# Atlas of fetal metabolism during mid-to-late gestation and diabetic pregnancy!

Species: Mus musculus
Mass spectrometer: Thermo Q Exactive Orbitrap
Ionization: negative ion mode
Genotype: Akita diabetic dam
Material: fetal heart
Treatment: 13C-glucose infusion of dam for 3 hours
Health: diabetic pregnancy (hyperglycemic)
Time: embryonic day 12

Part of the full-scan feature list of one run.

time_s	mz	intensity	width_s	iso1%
386	118.0399	1.7e4	23	-
389	133.0130	2.6e5	33	-
389	343.0876	1.5e5	16	17
389	190.0136	1.2e5	23	-
389	182.9550	7.6e4	58	-
389	321.1131	6.1e4	19	29
389	193.0345	5.4e4	26	-
389	361.0066	5.1e4	20	-
389	400.1090	4.0e4	16	-
389	195.0741	3.9e4	16	-
389	318.1029	2.9e4	16	-
389	347.0580	2.9e4	13	-
389	349.1077	2.8e4	13	-
389	88.0026	2.6e4	36	-
389	253.0925	2.3e4	19	-
389	94.9761	1.3e4	45	-
392	323.0784	1.8e5	26	18
392	135.0118	1.2e5	42	-
392	372.1142	8.7e4	19	-
392	122.9663	5.9e4	61	-
392	322.0821	4.8e4	23	-
392	135.0499	4.1e4	23	-
392	153.0156	3.9e4	16	-
392	135.0179	3.8e4	26	-
392	182.9973	3.5e4	80	-
392	329.0988	3.4e4	19	-
392	182.9940	3.2e4	70	-
392	163.0308	3.1e4	19	-
392	296.1345	3.1e4	26	-
392	184.9316	2.9e4	29	-
392	276.9313	2.4e4	29	-
392	163.0294	2.4e4	13	-
392	188.9385	2.1e4	16	-
392	113.0595	1.6e4	58	-
392	166.9563	1.4e4	16	-
395	308.9948	1.3e5	20	-
395	137.0328	1.2e5	42	-
395	211.0005	1.1e5	23	-
395	239.0031	9.4e4	45	-
395	267.0248	8.4e4	13	-
395	157.0106	8.0e4	13	-
395	184.9670	5.4e4	26	-
395	336.9893	5.1e4	20	-
395	293.0487	4.8e4	13	-
395	156.9420	4.2e4	16	-
395	307.0474	3.4e4	13	-
395	163.0023	3.2e4	26	-
395	238.0067	3.0e4	39	-
395	310.0776	2.9e4	23	-
395	418.1561	2.7e4	20	-
395	207.0289	2.5e4	20	-
395	333.9948	2.3e4	19	-
395	215.0465	2.0e4	13	-
399	317.1083	1.8e5	20	-
399	279.0525	1.5e5	16	-
399	334.9910	8.9e4	26	-
399	178.0711	7.8e4	29	-
399	316.9803	6.7e4	20	-
399	271.0668	6.4e4	20	-
399	346.1172	5.6e4	20	-
399	135.0133	5.1e4	16	-
399	323.1284	4.6e4	16	-
399	456.1304	4.4e4	23	-
399	299.0615	3.6e4	16	-
399	135.0698	3.2e4	36	-
399	292.0672	2.7e4	20	-
399	227.1030	2.4e4	74	-
399	134.9599	1.8e4	102	-
402	187.0908	2.5e5	26	-
402	192.9875	1.1e5	16	-
402	272.0540	1.0e5	23	-
402	324.0979	8.4e4	16	-
402	331.1144	8.1e4	20	-
402	184.0809	6.0e4	26	-
402	224.0121	5.9e4	13	-
402	140.9180	5.8e4	16	-
402	142.9159	4.9e4	16	-
402	274.0512	4.1e4	16	-
402	328.1037	3.0e4	13	-
402	198.0706	2.9e4	13	-
402	403.5548	2.5e4	16	-
405	345.1032	2.6e5	26	16
405	205.0369	2.6e5	22	-
405	80.9154	2.0e5	29	-
405	78.9175	1.7e5	29	-
405	406.1282	1.6e5	26	17
405	303.0014	1.2e5	19	-
405	353.0889	9.6e4	22	-
405	196.0735	8.4e4	22	-
405	252.8836	8.2e4	22	-
405	254.8816	8.1e4	22	-
405	269.0154	7.6e4	19	-
405	267.0177	7.2e4	19	-
405	304.9986	4.6e4	19	-
405	216.9532	4.4e4	13	-
405	433.0636	3.4e4	16	-
405	110.9744	2.9e4	16	-
405	352.0927	2.8e4	13	-
405	184.9890	2.6e4	23	-
405	186.0875	2.3e4	13	-
408	411.0819	2.8e5	22	11
408	201.0759	1.9e5	19	-
408	285.0451	1.6e5	16	-
408	127.0248	1.3e5	19	-
408	330.9183	1.3e5	16	-
408	286.9116	1.1e5	22	-
408	312.9078	1.0e5	16	-
408	170.8322	1.0e5	26	-
408	96.9787	1.0e5	13	-
408	373.0982	9.5e4	26	-
408	364.0428	8.4e4	19	-
408	96.9566	7.5e4	16	-
408	96.9208	6.2e4	22	-
408	371.1357	5.8e4	19	-
408	168.8351	5.6e4	26	-
408	332.9152	5.6e4	13	-
408	138.8742	5.4e4	13	-
408	314.9049	5.2e4	13	-
408	292.0034	5.2e4	19	-
408	136.8762	4.5e4	13	-
408	217.0828	4.2e4	16	-
408	284.0487	4.1e4	16	-
408	291.0652	3.6e4	13	-
408	156.0421	3.4e4	13	-
408	377.1559	3.1e4	16	-
412	220.0575	2.4e5	19	20
412	304.0154	1.8e5	22	-
412	196.0640	1.4e5	25	-
412	306.0124	1.2e5	22	-
412	288.1390	1.1e5	29	-
412	150.8853	1.1e5	22	-
412	152.8824	1.0e5	22	-
412	313.0402	1.0e5	16	-
412	222.0646	9.9e4	19	-
412	130.9560	8.8e4	16	-
412	362.0450	7.9e4	22	-
412	209.9333	7.9e4	26	-
412	363.9708	5.9e4	19	-
412	572.0788	5.8e4	22	-
412	172.8290	5.4e4	26	-
412	218.9401	5.4e4	22	-
412	323.1124	5.3e4	16	-
412	214.0481	5.2e4	19	-
412	108.9006	5.1e4	22	-
412	363.0222	5.1e4	22	-
412	146.8654	4.7e4	16	-
412	110.8976	4.4e4	19	-
412	361.9740	4.2e4	19	-
412	139.0136	4.2e4	35	-
412	154.8795	3.9e4	16	-
412	98.9547	3.9e4	19	-
412	368.0651	3.4e4	13	-
412	370.0629	3.3e4	13	-
412	391.0172	3.3e4	16	-
412	349.0161	3.2e4	19	-
412	220.9371	3.2e4	22	-
412	274.1771	3.1e4	16	-
412	205.5385	2.9e4	16	-
412	211.9304	2.9e4	16	-
412	406.9015	2.9e4	19	-
412	134.8637	2.8e4	22	-
412	362.0271	2.8e4	13	-
412	74.9605	2.5e4	26	-
412	308.0092	2.4e4	13	-
415	256.1129	2.2e5	22	-
415	250.0500	1.9e5	19	-
415	162.8379	1.8e5	22	-
415	283.1134	1.8e5	19	21
415	326.0642	1.7e5	16	-
415	286.0696	1.7e5	16	32
415	326.1125	1.7e5	19	-
415	253.1029	1.6e5	22	-
415	320.1013	1.5e5	35	-
415	290.0880	1.5e5	19	-
415	321.1056	1.3e5	19	-
415	160.0603	1.2e5	22	-
415	96.9582	1.0e5	22	-
415	193.0124	1.0e5	19	-
415	321.0011	8.8e4	22	-
415	399.1306	8.0e4	22	-
415	96.9652	7.7e4	22	-
415	316.0798	7.2e4	19	-
415	292.0895	7.2e4	19	-
415	252.0663	6.5e4	19	-
415	285.1201	6.4e4	19	-
415	338.0619	6.0e4	19	-
415	401.0942	6.0e4	16	-
415	328.0613	5.7e4	13	-
415	259.1230	5.5e4	19	-
415	289.0796	5.2e4	16	-
415	305.0444	4.9e4	22	-
415	323.1025	4.8e4	16	-
415	132.8666	4.3e4	44	-
415	330.0597	4.3e4	25	-
415	162.0671	4.1e4	19	-
415	195.0096	4.1e4	16	-
415	273.1011	3.7e4	16	-
415	376.0539	3.1e4	13	-
415	285.1289	3.1e4	16	-
415	294.0006	2.5e4	16	-
